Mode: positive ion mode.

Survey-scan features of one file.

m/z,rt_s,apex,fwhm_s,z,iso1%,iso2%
741.883,855,7.9e1,5,-,-,-
1097.076,855,5.8e1,4,-,-,-
425.265,855,4.8e1,8,-,-,-
269.167,855,4.4e1,7,-,-,-
467.244,855,4.1e1,5,-,-,-
742.867,855,3.9e1,5,-,-,-
1477.712,855,3.3e1,8,1,104,-
1959.944,855,3.3e1,4,-,-,-
799.479,855,3.0e1,6,-,-,-
849.229,855,2.6e1,10,-,-,-
744.465,855,8.2e1,3,-,-,-
513.359,855,7.5e1,8,-,-,-
352.308,855,6.7e1,6,-,-,-
765.328,855,5.6e1,5,-,-,-
1450.255,855,4.9e1,6,2,125,-
867.253,855,4.1e1,6,-,-,-
726.351,855,3.7e1,3,-,-,-
1452.785,855,2.1e1,5,-,-,-
1008.902,855,1.6e1,6,-,-,-
769.343,856,8.3e1,7,-,-,-
335.132,856,4.5e1,5,-,-,-
867.233,856,3.8e1,5,-,-,-
731.432,856,3.8e1,3,-,-,-
561.298,856,8.3e1,6,-,-,-
1253.558,856,3.3e1,5,-,-,-
562.797,856,2.6e1,5,-,-,-
182.963,856,2.1e1,5,-,-,-
689.348,856,1.6e1,6,-,-,-
245.220,857,7.1e1,5,-,-,-
264.234,857,4.8e1,3,-,-,-
831.243,857,3.9e1,3,-,-,-
1216.625,857,3.4e1,4,-,-,-
631.349,857,2.9e1,3,-,-,-
1731.742,857,2.9e1,6,-,-,-
383.231,857,7.7e1,3,-,-,-
573.359,857,6.8e1,7,-,-,-
181.123,857,2.0e1,4,-,-,-
338.266,858,4.3e1,5,-,-,-
574.349,858,3.9e1,5,-,-,-
597.356,859,5.4e1,6,-,-,-
